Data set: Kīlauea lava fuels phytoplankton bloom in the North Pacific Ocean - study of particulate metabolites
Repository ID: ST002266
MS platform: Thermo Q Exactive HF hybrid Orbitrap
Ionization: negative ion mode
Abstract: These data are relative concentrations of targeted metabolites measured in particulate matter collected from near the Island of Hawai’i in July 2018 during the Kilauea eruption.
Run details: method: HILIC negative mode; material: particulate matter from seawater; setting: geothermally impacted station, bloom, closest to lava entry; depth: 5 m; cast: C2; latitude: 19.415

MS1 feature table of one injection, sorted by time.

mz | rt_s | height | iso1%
348.8701 | 500 | 2.4e5 | -
132.0557 | 500 | 1.3e5 | -
302.0009 | 500 | 7.7e4 | -
149.0335 | 500 | 6.7e4 | -
107.0352 | 501 | 3.5e5 | -
232.9248 | 501 | 2.9e5 | -
83.0239 | 501 | 2.6e5 | -
240.8709 | 501 | 1.5e5 | -
160.0971 | 501 | 7.8e4 | -
139.0156 | 501 | 7.4e4 | -
212.8725 | 501 | 7.3e4 | -
87.0076 | 501 | 7.2e4 | -
164.0347 | 502 | 2.4e5 | -
215.1287 | 502 | 1.7e5 | -
165.0187 | 502 | 1.1e5 | -
154.0866 | 502 | 6.6e4 | -
137.9397 | 503 | 8.9e4 | -
215.0922 | 503 | 7.6e4 | -
174.9616 | 503 | 7.1e4 | -
188.0927 | 503 | 5.7e4 | -
172.0234 | 504 | 2.9e5 | -
174.9542 | 504 | 2.2e5 | -
205.9994 | 504 | 1.4e5 | -
140.0708 | 504 | 1.2e5 | -
238.8701 | 504 | 1.1e5 | -
301.0920 | 504 | 8.3e4 | -
165.0398 | 504 | 5.5e4 | -
323.0740 | 504 | 1.7e5 | -
190.0217 | 504 | 1.1e5 | -
151.0387 | 504 | 9.3e4 | -
245.9923 | 504 | 8.4e4 | -
115.0390 | 504 | 8.3e4 | -
147.0291 | 504 | 5.8e4 | -
361.1307 | 505 | 3.3e5 | -
117.0911 | 505 | 8.2e4 | -
120.0445 | 505 | 6.6e4 | -
339.0863 | 506 | 1.2e5 | -
201.1129 | 506 | 7.9e4 | -
60.9574 | 507 | 1.3e5 | -
61.0044 | 508 | 1.4e5 | -
60.9749 | 509 | 9.5e4 | -
117.0184 | 509 | 4.3e4 | -
249.9704 | 511 | 2.3e5 | -
109.0396 | 511 | 1.6e5 | -
300.0093 | 511 | 1.1e5 | -
61.0093 | 512 | 1.6e5 | -
256.0863 | 512 | 1.5e5 | -
481.7521 | 512 | 8.2e4 | -
129.0911 | 513 | 8.5e4 | -
101.0233 | 513 | 7.6e4 | -
214.0802 | 514 | 3.1e5 | -
260.7808 | 514 | 2.2e5 | -
233.1546 | 514 | 7.0e4 | -
258.7826 | 515 | 2.5e5 | -
256.7846 | 515 | 1.5e5 | -
92.0495 | 515 | 1.1e5 | -
98.0237 | 516 | 8.9e4 | -
60.9672 | 517 | 2.5e5 | -
307.6778 | 517 | 2.2e5 | -
61.0359 | 517 | 1.7e5 | -
364.6490 | 518 | 1.6e5 | -
138.0188 | 518 | 1.6e5 | -
60.9740 | 518 | 1.1e5 | -
220.8940 | 518 | 1.0e5 | -
284.7335 | 518 | 1.0e5 | -
311.6980 | 518 | 7.9e4 | -
336.3279 | 518 | 6.7e4 | -
60.9475 | 519 | 1.8e5 | -
370.6476 | 520 | 1.9e5 | -
393.9134 | 520 | 1.2e5 | -
116.0706 | 520 | 9.4e4 | -
115.0391 | 520 | 8.7e4 | -
157.0151 | 521 | 2.7e5 | -
198.7985 | 521 | 1.3e5 | -
362.6509 | 521 | 1.2e5 | -
141.0006 | 522 | 1.6e5 | -
171.1384 | 522 | 9.9e4 | -
302.7860 | 522 | 8.5e4 | -
216.8979 | 522 | 8.1e4 | -
124.1209 | 523 | 1.6e5 | -
367.6487 | 524 | 1.5e5 | -
377.6033 | 524 | 1.2e5 | -
80.9020 | 524 | 9.7e4 | -
267.7358 | 525 | 3.0e5 | -
214.0807 | 525 | 2.7e5 | -
358.8565 | 525 | 2.2e5 | -
302.6816 | 526 | 2.0e5 | -
60.9795 | 527 | 1.0e5 | -
151.0253 | 527 | 1.2e5 | -
380.6248 | 527 | 9.5e4 | -
60.8703 | 529 | 3.3e5 | -
182.8399 | 529 | 1.1e5 | -
261.7418 | 530 | 3.1e5 | -
179.8437 | 530 | 2.3e5 | -
282.7124 | 531 | 3.1e5 | -
78.9307 | 531 | 1.5e5 | -
176.8491 | 531 | 1.5e5 | -
61.0095 | 531 | 1.4e5 | -
373.8725 | 531 | 1.1e5 | -
245.8082 | 531 | 8.7e4 | -
